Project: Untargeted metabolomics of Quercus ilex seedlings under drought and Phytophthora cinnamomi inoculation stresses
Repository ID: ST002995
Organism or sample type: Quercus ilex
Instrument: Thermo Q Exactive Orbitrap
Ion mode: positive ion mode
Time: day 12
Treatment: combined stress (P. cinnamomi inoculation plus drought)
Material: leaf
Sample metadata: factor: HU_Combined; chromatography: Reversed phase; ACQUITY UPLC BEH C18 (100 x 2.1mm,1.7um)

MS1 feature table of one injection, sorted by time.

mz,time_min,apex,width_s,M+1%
575.412,10.39,2.0e6,7,34
374.302,10.40,5.3e6,2,25
278.145,10.40,2.1e6,2,29
376.318,10.40,5.7e6,2,26
336.326,10.40,1.5e6,2,27
275.258,10.41,2.7e6,2,19
315.253,10.41,3.0e6,2,21
335.255,10.41,2.8e6,4,21
385.292,10.42,1.3e7,2,21
677.371,10.42,9.8e6,2,35
497.359,10.42,6.8e6,3,34
465.282,10.42,2.1e6,4,-
467.349,10.42,1.7e6,2,32
429.318,10.43,9.1e6,2,24
473.344,10.43,6.3e6,2,27
517.370,10.43,4.4e6,2,28
347.172,10.43,3.5e6,2,36
561.396,10.43,2.8e6,2,31
331.284,10.43,2.5e6,2,21
605.422,10.43,2.0e6,2,37
512.415,10.43,1.6e6,2,33
468.389,10.43,1.5e6,2,-
649.449,10.43,1.3e6,2,40
556.441,10.43,1.3e6,2,27
424.363,10.43,1.3e6,2,-
679.417,10.44,3.5e6,2,42
90.976,10.45,9.4e6,14,-
357.203,10.45,5.3e6,2,22
309.239,10.45,1.7e6,2,-
267.229,10.45,1.7e6,3,-
346.271,10.45,1.4e6,2,-
149.023,10.46,3.7e6,26,-
425.377,10.47,9.7e6,2,30
325.321,10.47,2.6e6,2,24
559.519,10.48,1.0e7,2,34
581.501,10.48,9.9e6,2,43
370.232,10.48,8.0e6,2,19
245.226,10.48,4.6e6,2,18
348.238,10.48,3.5e6,2,29
311.305,10.48,3.5e6,3,22
432.203,10.48,1.8e6,2,-
438.219,10.48,1.8e6,2,-
580.396,10.48,1.7e6,3,46
339.337,10.48,1.7e6,2,-
75.560,10.48,1.6e6,2,-
184.169,10.48,1.5e6,3,-
416.187,10.48,1.4e6,2,-
299.237,10.48,1.7e6,2,57
198.185,10.48,1.3e6,2,-
311.255,10.49,9.2e6,3,19
515.318,10.49,2.0e6,2,29
350.326,10.50,1.7e6,3,23
522.355,10.50,4.1e6,2,28
394.352,10.50,3.1e6,3,26
280.655,10.50,2.9e6,2,23
482.404,10.50,2.5e6,4,30
544.336,10.50,2.3e6,2,36
377.325,10.50,2.0e6,3,21
351.250,10.50,1.9e6,5,-
619.438,10.50,1.5e6,5,37
703.386,10.50,1.4e6,2,44
505.253,10.50,1.4e6,3,24
487.360,10.51,9.8e6,4,29
531.386,10.51,5.1e6,4,33
277.213,10.51,3.4e6,2,17
575.412,10.51,3.1e6,5,29
438.378,10.51,2.4e6,4,23
526.430,10.51,2.1e6,4,31
326.245,10.51,1.6e6,3,-
267.647,10.52,4.2e6,2,24
497.359,10.52,3.7e6,2,33
496.339,10.52,8.3e6,2,28
377.266,10.52,7.0e6,2,24
518.321,10.52,5.4e6,2,27
349.271,10.53,3.7e6,2,18
454.292,10.54,2.6e6,2,25
476.274,10.54,1.3e6,2,-
399.241,10.54,8.9e6,2,22
352.215,10.54,2.5e6,2,-
616.527,10.54,1.8e6,2,40
306.219,10.54,1.7e6,2,-
335.292,10.54,1.3e6,2,-
353.245,10.55,9.1e6,3,19
315.289,10.55,6.2e6,2,16
405.258,10.55,5.4e6,2,21
265.252,10.55,4.0e6,2,22
501.354,10.55,3.9e6,3,30
651.552,10.55,3.3e6,2,46
604.527,10.55,2.9e6,2,37
346.331,10.55,2.1e6,2,-
332.315,10.55,1.9e6,2,-
615.422,10.55,1.8e6,3,32
360.347,10.55,1.8e6,2,22
325.234,10.55,1.7e6,2,-
383.326,10.55,1.5e6,2,-
441.372,10.55,8.6e6,2,31
439.356,10.55,8.1e6,2,35
423.361,10.55,2.2e6,3,33
90.976,10.57,1.0e7,5,-
541.334,10.57,6.3e6,2,33
